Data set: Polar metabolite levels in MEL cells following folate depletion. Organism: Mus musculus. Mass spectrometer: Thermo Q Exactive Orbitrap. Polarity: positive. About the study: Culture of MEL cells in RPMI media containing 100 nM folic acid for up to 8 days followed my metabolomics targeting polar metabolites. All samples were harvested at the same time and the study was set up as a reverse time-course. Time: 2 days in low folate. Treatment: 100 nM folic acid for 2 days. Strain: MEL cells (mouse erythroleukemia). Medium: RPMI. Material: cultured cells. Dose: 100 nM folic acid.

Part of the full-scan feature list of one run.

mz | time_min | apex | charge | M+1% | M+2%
244.979 | 8.55 | 7.5e4 | - | - | -
160.181 | 8.55 | 7.1e4 | - | - | -
257.153 | 8.57 | 2.2e5 | - | - | -
260.171 | 8.59 | 8.7e5 | - | - | -
214.032 | 8.59 | 8.4e5 | - | - | -
194.084 | 8.59 | 3.5e5 | - | - | -
405.197 | 8.59 | 2.9e5 | - | - | -
395.159 | 8.59 | 2.9e5 | - | - | -
246.073 | 8.59 | 2.5e5 | - | - | -
236.113 | 8.59 | 2.4e5 | - | - | -
190.071 | 8.59 | 1.6e5 | - | - | -
289.048 | 8.59 | 1.5e5 | - | - | -
137.046 | 8.59 | 1.3e5 | - | - | -
235.092 | 8.59 | 1.1e5 | - | - | -
267.072 | 8.59 | 1.0e5 | - | - | -
252.118 | 8.59 | 9.5e4 | - | - | -
340.248 | 8.59 | 8.0e4 | - | - | -
244.118 | 8.59 | 7.9e4 | - | - | -
274.187 | 8.59 | 7.9e4 | - | - | -
282.118 | 8.59 | 7.6e4 | - | - | -
264.118 | 8.59 | 7.1e4 | - | - | -
212.104 | 8.59 | 7.0e4 | - | - | -
350.101 | 8.61 | 4.4e5 | - | - | -
401.214 | 8.63 | 8.2e5 | 1 | 16 | -
247.092 | 8.63 | 4.6e5 | - | - | -
229.081 | 8.63 | 3.8e5 | - | - | -
192.086 | 8.63 | 3.4e5 | - | - | -
123.055 | 8.63 | 3.1e5 | - | - | -
147.076 | 8.63 | 2.6e5 | - | - | -
215.016 | 8.63 | 2.6e5 | - | - | -
230.990 | 8.63 | 2.2e5 | - | - | -
219.097 | 8.63 | 1.7e5 | - | - | -
174.076 | 8.63 | 1.2e5 | - | - | -
252.053 | 8.63 | 1.1e5 | - | - | -
280.065 | 8.63 | 1.1e5 | - | - | -
269.211 | 8.63 | 7.4e4 | - | - | -
322.106 | 8.65 | 3.8e5 | 1 | 14 | -
314.034 | 8.65 | 2.3e5 | - | - | -
313.983 | 8.65 | 2.1e5 | - | - | -
359.092 | 8.65 | 7.3e4 | - | - | -
239.139 | 8.67 | 7.9e5 | - | - | -
360.140 | 8.67 | 7.8e5 | 1 | 17 | -
122.027 | 8.67 | 7.1e5 | - | - | -
337.160 | 8.67 | 7.0e5 | 1 | 14 | -
230.113 | 8.67 | 4.9e5 | - | - | -
191.066 | 8.67 | 4.7e5 | - | - | -
207.061 | 8.67 | 2.8e5 | - | - | -
314.084 | 8.67 | 2.7e5 | - | - | -
215.066 | 8.67 | 2.0e5 | - | - | -
248.112 | 8.67 | 2.0e5 | - | - | -
219.061 | 8.67 | 1.9e5 | - | - | -
173.056 | 8.67 | 1.9e5 | - | - | -
323.000 | 8.67 | 1.7e5 | - | - | -
212.084 | 8.67 | 1.5e5 | - | - | -
346.124 | 8.67 | 1.4e5 | - | - | -
439.218 | 8.67 | 1.3e5 | - | - | -
212.087 | 8.67 | 1.3e5 | - | - | -
258.044 | 8.67 | 1.2e5 | - | - | -
332.044 | 8.67 | 1.2e5 | - | - | -
275.135 | 8.67 | 1.1e5 | - | - | -
277.179 | 8.67 | 1.1e5 | - | - | -
310.310 | 8.67 | 1.1e5 | - | - | -
490.119 | 8.67 | 1.1e5 | - | - | -
256.102 | 8.67 | 1.0e5 | - | - | -
306.029 | 8.67 | 9.8e4 | - | - | -
132.984 | 8.67 | 9.0e4 | - | - | -
213.094 | 8.67 | 9.0e4 | - | - | -
295.059 | 8.67 | 8.7e4 | - | - | -
425.157 | 8.67 | 8.2e4 | - | - | -
351.104 | 8.67 | 8.2e4 | - | - | -
426.140 | 8.67 | 8.2e4 | - | - | -
320.081 | 8.67 | 7.9e4 | - | - | -
382.122 | 8.67 | 7.6e4 | - | - | -
313.050 | 8.67 | 7.5e4 | - | - | -
329.105 | 8.69 | 2.1e5 | - | - | -
292.102 | 8.70 | 8.3e5 | 1 | 13 | -
228.071 | 8.70 | 7.9e5 | - | - | -
721.054 | 8.70 | 5.7e5 | - | - | -
111.008 | 8.70 | 4.2e5 | - | - | -
386.146 | 8.70 | 3.9e5 | - | - | -
191.102 | 8.70 | 3.2e5 | - | - | -
362.101 | 8.70 | 2.4e5 | 1 | 22 | -
147.029 | 8.70 | 2.3e5 | - | - | -
231.097 | 8.70 | 2.3e5 | - | - | -
157.013 | 8.70 | 1.9e5 | - | - | -
716.024 | 8.70 | 1.7e5 | - | - | -
398.109 | 8.70 | 1.7e5 | - | - | -
162.040 | 8.70 | 1.5e5 | - | - | -
720.018 | 8.70 | 1.4e5 | - | - | -
234.108 | 8.70 | 1.2e5 | - | - | -
340.348 | 8.70 | 1.0e5 | - | - | -
336.326 | 8.70 | 8.9e4 | - | - | -
269.976 | 8.70 | 8.8e4 | - | - | -
270.064 | 8.70 | 8.3e4 | - | - | -
341.008 | 8.70 | 7.8e4 | - | - | -
341.044 | 8.70 | 7.6e4 | - | - | -
395.079 | 8.70 | 7.4e4 | - | - | -
379.051 | 8.70 | 7.3e4 | - | - | -
309.094 | 8.70 | 7.1e4 | - | - | -
345.002 | 8.72 | 9.5e4 | - | - | -
287.043 | 8.74 | 8.2e5 | - | - | -
283.049 | 8.74 | 7.9e5 | - | - | -
301.074 | 8.74 | 7.9e5 | - | - | -
85.028 | 8.74 | 7.3e5 | - | - | -
224.093 | 8.74 | 7.3e5 | - | - | -
127.039 | 8.74 | 6.9e5 | - | - | -
163.060 | 8.74 | 6.0e5 | - | - | -
144.065 | 8.74 | 3.7e5 | - | - | -
181.037 | 8.74 | 3.6e5 | - | - | -
474.103 | 8.74 | 3.1e5 | - | - | -
307.026 | 8.74 | 2.5e5 | - | - | -
97.028 | 8.74 | 2.4e5 | - | - | -
311.090 | 8.74 | 1.9e5 | - | - | -
79.451 | 8.74 | 1.8e5 | - | - | -
550.063 | 8.74 | 1.8e5 | - | - | -
607.059 | 8.74 | 1.7e5 | - | - | -
380.047 | 8.74 | 1.6e5 | - | - | -
408.079 | 8.74 | 1.6e5 | - | - | -
344.041 | 8.74 | 1.6e5 | - | - | -
343.005 | 8.74 | 1.4e5 | - | - | -
158.081 | 8.74 | 1.3e5 | - | - | -
397.044 | 8.74 | 1.0e5 | - | - | -
432.238 | 8.74 | 8.5e4 | - | - | -
266.032 | 8.74 | 8.4e4 | - | - | -
352.320 | 8.74 | 8.0e4 | - | - | -
518.151 | 8.74 | 7.5e4 | - | - | -
263.146 | 8.76 | 1.3e5 | - | - | -
332.146 | 8.78 | 9.1e5 | 1 | 13 | -
148.060 | 8.78 | 8.7e5 | - | - | -
219.026 | 8.78 | 8.0e5 | - | - | -
501.053 | 8.78 | 7.3e5 | - | - | -
375.198 | 8.78 | 5.6e5 | 1 | 22 | -
393.050 | 8.78 | 4.4e5 | - | - | -
450.047 | 8.78 | 4.3e5 | - | - | -
395.047 | 8.78 | 3.6e5 | - | - | -
144.029 | 8.78 | 3.3e5 | - | - | -
552.058 | 8.78 | 3.2e5 | - | - | -
414.177 | 8.78 | 3.1e5 | - | - | -
289.041 | 8.78 | 2.9e5 | - | - | -
355.170 | 8.78 | 2.6e5 | - | - | -
316.055 | 8.78 | 1.9e5 | - | - | -
75.100 | 8.78 | 1.8e5 | - | - | -
80.948 | 8.78 | 1.8e5 | - | - | -
109.028 | 8.78 | 1.8e5 | - | - | -
79.450 | 8.78 | 1.8e5 | - | - | -
339.047 | 8.78 | 1.6e5 | - | - | -
329.118 | 8.78 | 1.6e5 | - | - | -
358.170 | 8.78 | 1.5e5 | - | - | -
412.105 | 8.78 | 1.4e5 | - | - | -
332.094 | 8.78 | 1.4e5 | - | - | -
339.139 | 8.78 | 1.1e5 | - | - | -
271.226 | 8.78 | 1.1e5 | - | - | -
430.229 | 8.78 | 9.8e4 | - | - | -
548.141 | 8.78 | 9.2e4 | - | - | -
330.139 | 8.80 | 4.7e5 | - | - | -
497.059 | 8.82 | 8.2e5 | - | - | -
439.064 | 8.82 | 8.1e5 | - | - | -
414.064 | 8.82 | 5.9e5 | - | - | -
391.053 | 8.82 | 5.5e5 | - | - | -
164.091 | 8.82 | 5.4e5 | - | - | -
258.156 | 8.82 | 5.2e5 | - | - | -
518.038 | 8.82 | 4.9e5 | 1 | 24 | -
292.156 | 8.82 | 4.5e5 | - | - | -
524.136 | 8.82 | 4.4e5 | - | - | -
89.107 | 8.82 | 4.1e5 | - | - | -
258.060 | 8.82 | 3.5e5 | - | - | -
311.108 | 8.82 | 3.1e5 | - | - | -
115.957 | 8.82 | 3.1e5 | - | - | -
422.050 | 8.82 | 2.9e5 | - | - | -
156.984 | 8.82 | 2.6e5 | - | - | -
388.079 | 8.82 | 2.5e5 | - | - | -
412.117 | 8.82 | 2.4e5 | - | - | -
416.225 | 8.82 | 2.3e5 | - | - | -
335.094 | 8.82 | 2.3e5 | - | - | -
328.113 | 8.82 | 2.1e5 | - | - | -
447.049 | 8.82 | 1.5e5 | - | - | -
549.136 | 8.84 | 7.3e5 | - | - | -
305.084 | 8.84 | 4.5e5 | - | - | -
86.096 | 8.86 | 8.2e5 | - | - | -
157.074 | 8.86 | 5.8e5 | - | - | -
385.153 | 8.86 | 5.8e5 | - | - | -
468.140 | 8.86 | 4.5e5 | - | - | -
457.125 | 8.86 | 3.7e5 | - | - | -
454.144 | 8.86 | 3.7e5 | - | - | -
71.072 | 8.86 | 3.4e5 | - | - | -
277.083 | 8.89 | 7.5e5 | - | - | -
71.073 | 8.89 | 6.2e5 | - | - | -
469.197 | 8.89 | 5.7e5 | - | - | -
158.165 | 8.89 | 4.7e5 | - | - | -
107.065 | 8.89 | 4.5e5 | - | - | -
270.110 | 8.89 | 4.2e5 | - | - | -
522.202 | 8.89 | 4.0e5 | - | - | -
269.094 | 8.89 | 2.9e5 | - | - | -
332.033 | 8.89 | 2.8e5 | - | - | -
304.586 | 8.89 | 2.4e5 | - | - | -
420.319 | 8.89 | 2.1e5 | - | - | -
261.167 | 8.91 | 7.6e5 | - | - | -
258.144 | 8.93 | 8.1e5 | - | - | -
166.063 | 8.93 | 4.7e5 | - | - | -
261.175 | 8.95 | 5.3e5 | - | - | -
